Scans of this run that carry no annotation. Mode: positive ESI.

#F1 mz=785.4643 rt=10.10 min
peakList <- data.frame(mz = c(107.054, 119.083, 121.064, 155.068, 166.088, 180.105, 252.245, 260.211, 323.283, 341.337, 355.260, 359.292, 367.014, 375.243, 384.241, 395.197, 447.241, 455.020, 460.195, 503.341, 539.323, 699.383, 727.455, 728.824, 781.507, 782.488, 782.497, 785.464),
  intensity = c(9, 9, 14, 13, 10, 12, 9, 9, 12, 10, 11, 14, 11, 12, 10, 9, 9, 10, 9, 15, 13, 10, 13, 11, 11, 18, 16, 1000))

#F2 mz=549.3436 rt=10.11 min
peakList <- data.frame(mz = c(180.101, 181.106, 229.169, 257.164, 258.167, 259.168, 422.244, 547.319, 547.353),
  intensity = c(141, 25, 37, 1000, 199, 30, 19, 11, 18))

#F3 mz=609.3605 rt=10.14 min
peakList <- data.frame(mz = c(109.102, 125.997, 166.085, 170.088, 199.090, 234.126, 301.136, 311.189, 317.129, 319.225, 321.238, 327.232, 328.235, 329.243, 331.221, 345.148, 354.158, 359.295, 411.201, 483.222, 523.252, 524.263, 548.406, 551.354, 552.357, 594.442, 606.424, 609.360),
  intensity = c(8, 9, 10, 10, 10, 9, 25, 8, 10, 17, 9, 17, 17, 10, 8, 21, 8, 9, 8, 9, 19, 9, 8, 51, 15, 8, 8, 1000))

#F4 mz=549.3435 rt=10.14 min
peakList <- data.frame(mz = c(121.063, 133.084, 148.126, 159.121, 179.111, 180.102, 181.107, 191.150, 199.099, 227.125, 229.171, 230.167, 238.020, 255.149, 256.092, 257.164, 258.167, 259.168, 261.152, 287.138, 291.235, 422.241, 423.250, 453.265, 460.212, 509.250, 516.195, 547.347),
  intensity = c(15, 29, 17, 22, 15, 133, 19, 22, 21, 27, 55, 18, 24, 21, 19, 1000, 227, 19, 19, 16, 21, 16, 25, 18, 16, 16, 15, 48))

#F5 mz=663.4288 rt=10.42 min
peakList <- data.frame(mz = c(103.036, 190.997, 202.026, 219.047, 259.080, 261.218, 275.076, 301.108, 309.188, 323.255, 327.232, 340.166, 347.174, 359.255, 360.185, 360.256, 361.179, 361.220, 361.267, 362.133, 363.254, 364.177, 365.198, 605.426, 661.436, 661.470, 661.515, 663.428),
  intensity = c(19, 17, 18, 17, 25, 18, 27, 19, 17, 28, 75, 18, 17, 82, 23, 101, 24, 22, 74, 17, 22, 24, 20, 70, 29, 19, 20, 1000))

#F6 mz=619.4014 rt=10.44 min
peakList <- data.frame(mz = c(109.101, 121.862, 123.116, 140.068, 162.123, 168.914, 180.105, 231.074, 247.245, 265.253, 283.263, 301.151, 315.166, 317.245, 319.223, 320.230, 321.239, 323.255, 324.261, 327.225, 345.144, 359.268, 540.002, 561.390, 562.402, 599.436, 617.404, 619.401),
  intensity = c(12, 10, 21, 18, 11, 10, 15, 10, 11, 10, 16, 24, 12, 11, 174, 37, 85, 824, 16, 20, 10, 11, 19, 110, 16, 12, 13, 1000))

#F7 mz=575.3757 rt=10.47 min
peakList <- data.frame(mz = c(107.050, 109.099, 213.108, 213.155, 213.178, 217.197, 236.123, 257.114, 275.197, 278.136, 301.136, 321.237, 323.255, 324.246, 335.212, 373.892, 389.335, 517.368, 517.421, 518.372, 519.388, 520.930, 531.967, 557.374, 558.396, 572.681, 573.377, 575.376),
  intensity = c(10, 9, 10, 10, 10, 11, 11, 10, 12, 14, 10, 13, 17, 12, 10, 10, 13, 111, 21, 39, 11, 11, 11, 10, 11, 10, 17, 1000))

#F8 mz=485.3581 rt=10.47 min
peakList <- data.frame(mz = c(121.064, 131.090, 135.119, 137.062, 165.091, 166.096, 173.126, 175.021, 179.105, 182.084, 187.063, 187.145, 191.068, 205.098, 237.121, 259.209, 285.252, 321.275, 322.275, 322.337, 339.217, 357.225, 377.333, 399.309, 464.357, 482.362, 483.335, 485.357),
  intensity = c(31, 34, 27, 26, 39, 26, 23, 22, 27, 26, 30, 31, 22, 23, 25, 21, 21, 174, 63, 23, 54, 39, 21, 24, 23, 45, 35, 1000))

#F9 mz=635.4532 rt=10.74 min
peakList <- data.frame(mz = c(121.100, 141.131, 180.106, 181.157, 185.138, 281.249, 321.239, 322.243, 327.232, 328.229, 335.118, 335.253, 337.206, 337.272, 338.212, 339.188, 340.207, 352.193, 355.214, 356.218, 357.224, 373.135, 373.225, 374.232, 375.235, 633.416, 633.445, 635.451),
  intensity = c(97, 74, 120, 76, 71, 82, 836, 263, 77, 81, 167, 113, 800, 74, 230, 91, 91, 65, 1000, 215, 65, 64, 783, 147, 75, 72, 83, 347))

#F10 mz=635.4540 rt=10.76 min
peakList <- data.frame(mz = c(263.237, 281.242, 299.260, 321.239, 322.243, 324.191, 327.229, 329.082, 335.125, 335.152, 335.195, 335.247, 336.227, 336.267, 337.207, 338.204, 341.205, 341.249, 355.214, 355.268, 356.214, 357.213, 373.224, 373.273, 374.233, 591.400, 633.425, 635.453),
  intensity = c(45, 42, 83, 430, 82, 53, 70, 44, 84, 42, 45, 74, 42, 50, 324, 98, 46, 44, 1000, 52, 163, 47, 270, 81, 53, 47, 51, 248))

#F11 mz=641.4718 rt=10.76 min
peakList <- data.frame(mz = c(95.086, 107.087, 133.099, 149.131, 161.127, 236.167, 245.230, 253.254, 281.248, 287.277, 293.217, 299.257, 300.263, 321.240, 322.240, 323.293, 341.206, 341.237, 343.220, 344.224, 345.208, 345.235, 346.244, 349.270, 350.227, 355.209, 564.280, 639.257),
  intensity = c(48, 51, 50, 66, 63, 86, 59, 68, 61, 53, 65, 180, 45, 181, 53, 48, 123, 48, 1000, 320, 51, 105, 62, 141, 69, 59, 51, 47))

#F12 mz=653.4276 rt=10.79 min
peakList <- data.frame(mz = c(173.008, 175.150, 199.004, 215.058, 217.054, 257.065, 271.084, 273.078, 284.093, 286.096, 289.089, 299.118, 300.114, 321.238, 334.157, 352.166, 352.280, 353.172, 355.175, 357.178, 357.242, 370.189, 371.186, 372.194, 373.185, 374.190, 375.184, 653.427),
  intensity = c(169, 166, 193, 488, 246, 193, 505, 191, 287, 169, 202, 318, 176, 614, 168, 230, 213, 522, 710, 298, 169, 172, 1000, 235, 865, 329, 353, 506))

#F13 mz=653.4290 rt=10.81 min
peakList <- data.frame(mz = c(185.008, 213.074, 215.055, 217.053, 243.056, 271.084, 272.077, 273.078, 275.078, 289.091, 297.103, 299.110, 321.241, 322.242, 352.172, 353.175, 355.178, 357.173, 370.189, 371.187, 372.187, 373.187, 374.192, 375.185, 376.185, 391.201, 651.491, 653.439),
  intensity = c(226, 150, 295, 262, 222, 413, 191, 140, 197, 166, 162, 250, 449, 255, 239, 438, 273, 362, 285, 1000, 323, 765, 238, 295, 222, 167, 194, 262))

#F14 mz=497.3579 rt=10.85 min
peakList <- data.frame(mz = c(119.087, 135.121, 151.114, 157.105, 159.119, 165.171, 165.993, 171.030, 177.161, 189.045, 201.125, 236.059, 241.153, 302.260, 321.262, 327.232, 340.262, 363.322, 377.229, 411.113, 413.297, 445.316, 446.672, 479.332, 480.335, 481.339, 495.339, 497.361),
  intensity = c(221, 172, 132, 134, 144, 136, 144, 132, 182, 144, 164, 138, 138, 142, 160, 134, 229, 142, 177, 138, 134, 142, 136, 189, 142, 140, 424, 1000))

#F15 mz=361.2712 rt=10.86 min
peakList <- data.frame(mz = c(91.051, 95.017, 98.974, 100.981, 121.095, 123.078, 123.116, 134.102, 137.128, 138.091, 146.099, 163.081, 165.087, 169.118, 171.089, 176.136, 177.124, 189.121, 191.012, 198.125, 233.154, 257.063, 313.945, 321.235, 331.222, 337.209, 359.297, 361.271),
  intensity = c(88, 91, 155, 93, 107, 95, 148, 92, 99, 93, 85, 105, 175, 99, 91, 85, 95, 345, 117, 295, 89, 88, 87, 161, 93, 107, 97, 1000))

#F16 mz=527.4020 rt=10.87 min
peakList <- data.frame(mz = c(98.974, 133.099, 139.073, 163.093, 165.090, 175.148, 177.123, 189.120, 194.160, 198.126, 199.128, 201.126, 205.084, 207.133, 226.160, 231.189, 243.098, 250.046, 253.142, 335.223, 337.244, 354.248, 358.261, 358.764, 359.266, 377.229, 377.302, 378.246),
  intensity = c(251, 221, 178, 128, 118, 115, 229, 570, 112, 946, 219, 115, 176, 230, 122, 112, 134, 117, 152, 141, 120, 126, 1000, 706, 544, 309, 117, 141))

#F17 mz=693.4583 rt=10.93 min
peakList <- data.frame(mz = c(173.009, 180.103, 197.048, 215.048, 217.049, 227.023, 289.084, 321.239, 353.158, 355.205, 358.274, 361.270, 369.207, 370.182, 371.190, 373.184, 375.182, 388.185, 391.225, 391.251, 391.290, 393.202, 395.257, 395.335, 396.211, 397.208, 399.245, 635.454),
  intensity = c(253, 280, 298, 288, 409, 269, 280, 1000, 293, 524, 355, 266, 317, 586, 573, 745, 653, 376, 349, 339, 280, 271, 320, 296, 296, 301, 250, 288))

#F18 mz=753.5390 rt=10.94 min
peakList <- data.frame(mz = c(155.074, 165.085, 321.235, 328.155, 343.226, 377.238, 396.145, 425.347, 453.331, 455.332, 455.340, 456.322, 457.283, 457.327, 458.326, 566.273, 590.408, 592.433, 593.435, 593.543, 594.440, 609.400, 610.443, 611.443, 612.452, 717.522, 718.534, 751.498),
  intensity = c(60, 99, 218, 127, 53, 60, 48, 93, 48, 93, 62, 57, 59, 168, 64, 47, 47, 1000, 381, 51, 154, 49, 140, 109, 58, 170, 55, 58))

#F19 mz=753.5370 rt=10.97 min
peakList <- data.frame(mz = c(165.091, 166.091, 203.107, 293.178, 307.379, 321.239, 328.138, 337.210, 357.222, 361.267, 378.230, 425.340, 452.322, 455.336, 457.325, 532.418, 579.162, 590.880, 592.433, 593.438, 594.439, 607.810, 608.410, 610.446, 611.444, 628.443, 751.464, 751.518),
  intensity = c(142, 68, 55, 62, 54, 75, 68, 63, 55, 61, 68, 106, 55, 100, 61, 56, 66, 57, 1000, 397, 126, 54, 68, 382, 78, 76, 57, 77))

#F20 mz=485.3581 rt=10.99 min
peakList <- data.frame(mz = c(144.102, 147.121, 151.151, 159.118, 171.076, 177.116, 178.053, 181.026, 201.013, 206.238, 207.174, 227.108, 228.092, 229.927, 241.088, 282.081, 291.211, 303.194, 321.273, 322.276, 332.145, 355.215, 378.175, 419.135, 465.305, 482.371, 483.340, 485.359),
  intensity = c(93, 182, 93, 89, 97, 98, 95, 98, 98, 87, 98, 146, 87, 97, 87, 86, 98, 107, 228, 115, 99, 98, 107, 94, 87, 216, 502, 1000))

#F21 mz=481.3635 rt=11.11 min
peakList <- data.frame(mz = c(93.069, 107.079, 109.106, 112.909, 131.110, 136.839, 143.084, 159.114, 165.164, 167.075, 187.147, 215.181, 229.171, 245.197, 297.214, 319.257, 321.279, 337.207, 359.236, 367.341, 382.205, 397.303, 398.302, 414.990, 451.357, 457.167, 479.312, 481.361),
  intensity = c(106, 97, 195, 96, 130, 94, 93, 93, 103, 97, 147, 93, 93, 118, 103, 174, 96, 108, 101, 131, 101, 130, 153, 93, 114, 98, 247, 1000))

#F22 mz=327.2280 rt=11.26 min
peakList <- data.frame(mz = c(98.962, 121.147, 126.078, 136.010, 145.015, 154.046, 154.196, 166.067, 169.018, 174.998, 177.092, 180.102, 181.012, 209.048, 217.892, 231.936, 233.890, 241.075, 242.151, 251.125, 265.166, 267.148, 269.192, 286.176, 309.259, 322.961, 325.215, 327.227),
  intensity = c(116, 114, 100, 107, 111, 107, 114, 100, 104, 104, 111, 109, 109, 102, 109, 105, 154, 111, 102, 121, 133, 130, 159, 131, 102, 126, 190, 1000))

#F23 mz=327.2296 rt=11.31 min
peakList <- data.frame(mz = c(95.083, 108.981, 116.975, 118.970, 133.103, 139.989, 140.991, 143.080, 151.110, 163.147, 168.022, 172.115, 177.988, 185.138, 204.885, 230.899, 238.045, 243.896, 249.120, 255.126, 281.275, 285.232, 299.186, 301.142, 303.189, 307.205, 325.155, 327.230),
  intensity = c(106, 130, 112, 136, 106, 110, 102, 112, 125, 125, 104, 149, 106, 202, 112, 110, 144, 110, 117, 127, 127, 117, 104, 108, 147, 115, 159, 1000))

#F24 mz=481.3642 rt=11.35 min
peakList <- data.frame(mz = c(92.057, 95.864, 104.105, 147.083, 149.038, 149.127, 151.112, 159.092, 165.089, 166.092, 168.104, 202.094, 223.063, 225.043, 236.132, 261.176, 285.044, 297.068, 329.246, 345.282, 357.153, 378.202, 397.311, 397.369, 451.357, 462.265, 479.447, 481.363),
  intensity = c(74, 77, 79, 111, 79, 78, 79, 86, 187, 152, 91, 92, 141, 74, 75, 77, 95, 76, 116, 83, 83, 75, 128, 75, 103, 86, 74, 1000))

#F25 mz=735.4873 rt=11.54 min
peakList <- data.frame(mz = c(114.073, 121.104, 140.027, 146.919, 155.074, 218.978, 245.123, 245.150, 299.282, 317.203, 359.258, 367.963, 378.331, 379.293, 379.334, 391.185, 405.296, 422.172, 423.145, 508.667, 593.202, 599.118, 610.361, 613.195, 633.248, 677.470, 733.433, 735.484),
  intensity = c(113, 94, 99, 101, 116, 94, 90, 95, 88, 97, 123, 93, 211, 135, 135, 155, 95, 105, 90, 87, 117, 90, 91, 109, 88, 109, 120, 1000))

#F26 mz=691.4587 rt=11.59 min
peakList <- data.frame(mz = c(69.897, 95.089, 133.083, 175.143, 184.881, 227.099, 268.146, 299.199, 313.068, 321.923, 327.190, 333.273, 336.113, 339.178, 351.250, 363.163, 365.292, 365.659, 375.166, 383.236, 391.210, 427.252, 450.014, 471.698, 504.065, 571.431, 582.158, 691.461),
  intensity = c(97, 99, 99, 104, 91, 94, 90, 96, 89, 116, 112, 91, 128, 96, 147, 115, 89, 106, 104, 104, 90, 128, 93, 89, 102, 91, 91, 1000))

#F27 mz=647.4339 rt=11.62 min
peakList <- data.frame(mz = c(150.999, 155.096, 181.119, 204.106, 209.025, 234.918, 267.118, 288.116, 293.179, 301.139, 313.163, 317.204, 321.238, 322.244, 329.081, 373.219, 374.131, 377.155, 398.277, 405.301, 438.122, 439.900, 441.152, 448.783, 581.161, 589.548, 645.455, 647.434),
  intensity = c(87, 96, 91, 87, 87, 92, 93, 100, 103, 89, 85, 107, 234, 92, 85, 185, 88, 95, 88, 124, 87, 92, 87, 93, 87, 85, 85, 1000))

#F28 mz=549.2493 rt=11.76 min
peakList <- data.frame(mz = c(131.083, 180.110, 433.237, 435.218, 449.271, 461.221, 462.241, 463.209, 463.255, 475.217, 476.223, 477.261, 478.253, 489.231, 490.236, 491.233, 493.260, 494.258, 495.269, 506.234, 520.212, 520.245, 521.255, 522.257, 523.262, 524.273, 534.223, 549.250),
  intensity = c(6, 5, 5, 6, 10, 9, 10, 7, 8, 5, 9, 9, 6, 16, 44, 23, 12, 6, 7, 11, 9, 6, 64, 20, 18, 6, 7, 1000))

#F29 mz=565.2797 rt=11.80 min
peakList <- data.frame(mz = c(123.102, 149.128, 153.154, 157.105, 177.113, 215.048, 227.060, 249.113, 261.078, 261.131, 279.125, 325.176, 327.852, 343.161, 368.203, 402.824, 419.376, 461.234, 507.237, 533.259, 534.266, 535.303, 537.270, 539.261, 562.856, 563.271, 563.547, 565.278),
  intensity = c(49, 59, 50, 47, 48, 48, 46, 52, 54, 47, 46, 53, 47, 53, 48, 48, 47, 56, 159, 86, 56, 53, 50, 70, 47, 112, 47, 1000))

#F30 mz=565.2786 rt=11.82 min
peakList <- data.frame(mz = c(52.985, 95.004, 107.029, 133.101, 140.991, 157.061, 161.135, 163.115, 211.021, 218.931, 297.102, 327.029, 347.353, 422.226, 426.049, 433.491, 440.222, 488.140, 505.602, 507.237, 508.257, 533.243, 534.257, 535.222, 562.415, 563.269, 563.381, 565.278),
  intensity = c(47, 45, 47, 45, 49, 56, 44, 53, 51, 45, 48, 45, 43, 48, 44, 46, 45, 63, 44, 86, 62, 44, 44, 48, 48, 68, 78, 1000))

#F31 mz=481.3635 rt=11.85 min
peakList <- data.frame(mz = c(95.087, 96.078, 133.096, 149.132, 160.915, 165.090, 166.097, 176.120, 180.981, 207.184, 223.127, 225.987, 230.060, 238.941, 255.208, 257.044, 257.197, 262.977, 263.190, 283.104, 317.937, 421.373, 426.333, 464.366, 479.287, 479.346, 479.436, 481.364),
  intensity = c(104, 103, 112, 108, 127, 109, 178, 122, 104, 125, 111, 116, 108, 108, 112, 109, 111, 103, 100, 120, 108, 144, 106, 159, 151, 128, 130, 1000))

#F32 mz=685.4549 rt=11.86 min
peakList <- data.frame(mz = c(98.068, 174.062, 219.129, 227.028, 266.281, 267.281, 272.148, 328.223, 338.287, 339.290, 340.301, 341.289, 379.287, 395.330, 417.026, 439.335, 440.339, 449.316, 450.321, 451.319, 465.781, 467.331, 468.336, 469.340, 483.690, 548.384, 549.386, 685.453),
  intensity = c(84, 104, 106, 68, 148, 99, 69, 78, 1000, 315, 94, 74, 134, 79, 75, 291, 120, 537, 169, 90, 69, 159, 92, 105, 69, 253, 101, 138))

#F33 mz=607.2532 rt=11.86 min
peakList <- data.frame(mz = c(121.099, 181.015, 198.138, 204.055, 253.066, 276.098, 277.216, 301.143, 315.045, 321.231, 325.215, 327.226, 337.196, 345.233, 455.241, 483.221, 501.236, 502.227, 503.242, 529.213, 530.232, 531.233, 532.238, 546.208, 548.235, 605.229, 605.405, 607.255),
  intensity = c(171, 199, 183, 258, 180, 173, 211, 279, 197, 187, 340, 354, 183, 178, 166, 258, 307, 241, 272, 452, 208, 471, 185, 166, 244, 281, 253, 1000))

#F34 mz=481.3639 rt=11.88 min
peakList <- data.frame(mz = c(138.095, 141.026, 149.098, 153.132, 159.016, 168.048, 169.005, 173.099, 174.116, 176.123, 210.095, 212.077, 215.029, 272.964, 282.975, 298.993, 308.963, 331.711, 391.412, 394.281, 449.040, 451.361, 454.283, 461.417, 465.324, 479.283, 479.344, 481.361),
  intensity = c(72, 87, 122, 87, 74, 73, 72, 78, 79, 128, 73, 73, 74, 73, 89, 75, 84, 92, 76, 72, 74, 137, 80, 122, 115, 83, 226, 1000))

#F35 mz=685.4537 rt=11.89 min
peakList <- data.frame(mz = c(173.127, 219.130, 259.712, 266.282, 321.259, 338.286, 338.332, 339.195, 339.293, 345.175, 366.284, 379.288, 383.311, 403.274, 439.338, 440.335, 449.316, 449.373, 451.309, 467.328, 467.516, 468.319, 510.687, 548.384, 549.392, 667.430, 683.374, 685.452),
  intensity = c(97, 155, 68, 173, 76, 1000, 163, 70, 330, 69, 100, 79, 77, 94, 419, 201, 417, 80, 96, 331, 80, 126, 68, 232, 76, 87, 109, 201))

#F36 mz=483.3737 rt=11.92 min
peakList <- data.frame(mz = c(95.087, 125.029, 142.952, 155.109, 165.095, 186.091, 205.069, 206.044, 237.025, 244.930, 256.919, 269.949, 287.152, 309.030, 316.974, 337.054, 342.142, 350.967, 359.159, 361.177, 394.064, 414.448, 417.241, 452.365, 465.333, 470.193, 481.365, 483.379),
  intensity = c(135, 116, 122, 124, 133, 124, 135, 120, 120, 135, 128, 151, 133, 130, 120, 141, 139, 133, 177, 122, 122, 133, 122, 122, 158, 116, 686, 1000))

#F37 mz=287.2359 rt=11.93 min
peakList <- data.frame(mz = c(107.082, 109.098, 117.070, 121.063, 131.086, 133.099, 135.115, 157.103, 161.095, 161.130, 165.129, 171.111, 175.114, 178.123, 179.145, 187.146, 199.152, 204.106, 211.147, 213.164, 215.159, 215.888, 217.193, 219.177, 220.866, 231.161, 269.221, 287.232),
  intensity = c(197, 208, 163, 203, 339, 229, 220, 144, 162, 183, 311, 144, 188, 149, 188, 178, 172, 146, 178, 181, 290, 171, 172, 211, 167, 195, 219, 1000))

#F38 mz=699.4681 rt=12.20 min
peakList <- data.frame(mz = c(107.085, 113.989, 187.144, 215.142, 233.148, 266.281, 281.228, 317.200, 322.309, 338.286, 339.288, 340.338, 366.283, 432.302, 439.334, 440.342, 441.336, 449.320, 450.316, 451.321, 467.329, 468.340, 469.312, 563.394, 582.475, 592.936, 682.452, 699.474),
  intensity = c(86, 86, 134, 241, 112, 100, 94, 79, 128, 1000, 419, 98, 102, 90, 394, 113, 82, 449, 134, 120, 288, 102, 86, 87, 93, 73, 76, 146))

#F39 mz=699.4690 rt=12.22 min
peakList <- data.frame(mz = c(100.020, 111.137, 142.128, 185.046, 187.139, 223.085, 227.108, 233.147, 266.283, 316.184, 337.278, 338.286, 339.290, 340.286, 439.337, 440.339, 449.318, 450.322, 451.313, 467.328, 468.336, 562.402, 564.394, 639.050, 649.995, 659.276, 681.468, 699.471),
  intensity = c(59, 61, 56, 55, 89, 68, 55, 169, 85, 99, 61, 1000, 153, 71, 195, 99, 322, 159, 75, 139, 66, 104, 69, 55, 55, 57, 62, 102))

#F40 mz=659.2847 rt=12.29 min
peakList <- data.frame(mz = c(79.067, 125.091, 169.113, 195.105, 204.068, 253.059, 273.149, 286.263, 313.270, 335.251, 336.259, 343.238, 344.108, 345.211, 346.085, 347.292, 350.241, 351.339, 352.865, 395.963, 432.002, 469.485, 528.168, 556.462, 570.305, 583.231, 624.390, 659.283),
  intensity = c(95, 76, 80, 82, 73, 74, 80, 88, 74, 378, 115, 101, 83, 73, 77, 102, 82, 82, 135, 108, 79, 94, 77, 74, 73, 79, 77, 1000))

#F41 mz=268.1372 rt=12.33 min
peakList <- data.frame(mz = c(94.068, 187.155, 188.086, 194.083, 195.092, 196.103, 197.110, 202.097, 203.107, 204.118, 209.102, 210.111, 211.092, 215.107, 216.109, 217.123, 219.144, 223.104, 224.108, 224.130, 225.103, 231.141, 233.133, 238.127, 239.130, 240.164, 245.130, 247.125),
  intensity = c(91, 171, 111, 161, 267, 100, 124, 499, 199, 165, 198, 410, 149, 263, 336, 357, 141, 123, 143, 228, 117, 187, 152, 1000, 209, 97, 155, 171))

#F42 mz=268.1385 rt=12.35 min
peakList <- data.frame(mz = c(107.083, 159.057, 181.085, 187.083, 188.084, 194.086, 195.091, 196.099, 197.106, 202.099, 203.105, 204.114, 208.081, 208.101, 209.109, 210.110, 211.118, 216.098, 217.123, 218.130, 223.103, 224.112, 231.115, 232.148, 232.954, 233.126, 238.128, 239.134),
  intensity = c(144, 145, 140, 174, 191, 336, 693, 219, 183, 920, 180, 193, 147, 140, 766, 331, 301, 555, 188, 178, 474, 586, 143, 147, 126, 144, 1000, 137))

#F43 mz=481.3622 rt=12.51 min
peakList <- data.frame(mz = c(103.135, 109.095, 142.007, 153.056, 153.073, 167.067, 202.049, 220.144, 225.086, 243.132, 267.896, 275.847, 283.143, 291.303, 318.962, 330.966, 337.270, 341.095, 345.204, 381.297, 414.218, 419.750, 462.418, 478.422, 479.292, 479.335, 479.364, 481.362),
  intensity = c(133, 95, 100, 133, 108, 108, 98, 110, 157, 97, 108, 97, 95, 98, 113, 108, 102, 102, 98, 97, 93, 110, 100, 98, 97, 118, 132, 1000))

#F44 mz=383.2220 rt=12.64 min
peakList <- data.frame(mz = c(114.101, 121.102, 128.108, 134.997, 136.123, 140.006, 142.127, 149.130, 153.124, 163.145, 168.992, 169.030, 172.099, 176.984, 181.010, 184.995, 185.043, 190.996, 200.024, 205.195, 225.030, 237.276, 243.144, 269.097, 282.101, 321.314, 338.338, 383.222),
  intensity = c(46, 80, 47, 49, 47, 45, 61, 82, 56, 47, 53, 64, 51, 96, 68, 47, 55, 60, 66, 47, 47, 51, 52, 63, 45, 47, 151, 1000))

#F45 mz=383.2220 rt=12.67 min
peakList <- data.frame(mz = c(100.075, 108.124, 121.101, 135.121, 143.000, 145.055, 154.004, 158.995, 172.989, 174.988, 184.984, 187.028, 191.000, 192.226, 197.059, 199.021, 205.017, 229.072, 233.239, 255.064, 271.100, 303.302, 321.316, 338.337, 339.157, 341.178, 381.302, 383.222),
  intensity = c(60, 63, 85, 99, 104, 58, 68, 65, 109, 76, 91, 60, 74, 64, 72, 87, 69, 60, 77, 74, 63, 92, 72, 89, 67, 72, 67, 1000))

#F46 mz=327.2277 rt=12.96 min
peakList <- data.frame(mz = c(47.019, 112.070, 115.967, 117.959, 145.832, 163.028, 167.067, 192.913, 201.129, 215.887, 216.181, 217.884, 220.867, 223.207, 226.127, 228.896, 231.889, 234.890, 234.910, 235.902, 238.876, 243.875, 244.889, 246.963, 251.916, 257.270, 325.212, 327.228),
  intensity = c(57, 73, 143, 62, 59, 70, 56, 56, 75, 105, 63, 89, 215, 65, 69, 95, 78, 59, 61, 114, 103, 69, 105, 59, 61, 60, 174, 1000))

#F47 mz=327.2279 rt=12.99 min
peakList <- data.frame(mz = c(115.964, 117.959, 131.004, 133.971, 139.078, 141.125, 142.994, 165.110, 173.026, 209.157, 211.203, 215.889, 216.078, 217.886, 219.204, 220.868, 222.866, 224.900, 228.900, 229.888, 230.861, 232.854, 233.018, 233.896, 244.883, 261.889, 279.178, 327.229),
  intensity = c(192, 109, 118, 111, 109, 109, 145, 116, 142, 109, 118, 223, 109, 172, 113, 191, 116, 111, 109, 113, 134, 111, 111, 405, 151, 111, 140, 1000))

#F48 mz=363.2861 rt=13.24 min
peakList <- data.frame(mz = c(107.087, 109.063, 123.080, 134.049, 135.079, 137.093, 147.115, 149.092, 161.129, 167.139, 177.121, 178.091, 179.023, 179.141, 193.153, 206.169, 208.023, 215.141, 261.224, 263.066, 263.241, 295.231, 307.224, 308.230, 331.264, 341.208, 345.267, 363.287),
  intensity = c(85, 165, 246, 83, 138, 105, 159, 139, 96, 82, 82, 85, 85, 1000, 150, 82, 94, 86, 94, 92, 88, 94, 234, 90, 82, 120, 86, 618))

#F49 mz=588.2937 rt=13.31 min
peakList <- data.frame(mz = c(212.830, 229.136, 255.147, 257.158, 259.103, 271.111, 273.124, 273.160, 274.128, 286.126, 287.130, 288.145, 289.148, 299.138, 300.144, 301.154, 302.158, 302.208, 303.161, 378.169, 418.221, 464.215, 465.217, 515.256, 542.275, 572.251, 586.280, 588.290),
  intensity = c(14, 20, 13, 26, 29, 13, 42, 36, 16, 19, 17, 319, 56, 151, 28, 1000, 199, 16, 29, 14, 14, 26, 23, 36, 14, 14, 26, 73))

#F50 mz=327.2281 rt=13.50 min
peakList <- data.frame(mz = c(115.962, 123.114, 140.032, 158.101, 174.998, 183.129, 202.109, 205.073, 207.118, 209.198, 210.882, 217.888, 227.163, 229.894, 233.902, 236.255, 243.878, 247.225, 256.271, 261.896, 263.948, 265.244, 284.296, 308.108, 325.213, 325.248, 325.327, 327.229),
  intensity = c(69, 71, 73, 83, 66, 77, 73, 67, 71, 74, 153, 102, 73, 70, 114, 78, 145, 74, 68, 99, 74, 74, 170, 65, 154, 78, 126, 1000))

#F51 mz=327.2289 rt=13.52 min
peakList <- data.frame(mz = c(110.077, 140.107, 165.090, 165.112, 174.982, 186.225, 207.118, 210.881, 215.889, 216.891, 217.883, 233.897, 248.163, 256.261, 261.899, 267.216, 268.094, 269.101, 272.096, 273.087, 284.293, 284.346, 302.177, 310.170, 312.119, 325.208, 325.326, 327.227),
  intensity = c(83, 76, 92, 83, 76, 78, 83, 77, 220, 77, 119, 85, 86, 117, 81, 76, 82, 92, 86, 76, 94, 79, 83, 77, 81, 106, 136, 1000))

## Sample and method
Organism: Homo sapiens
Acquired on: maXis
Study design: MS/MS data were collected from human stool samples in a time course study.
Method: maXis instrument, MS/MS
Material: stool
Project: Human Stool Study from Human Stool
Repository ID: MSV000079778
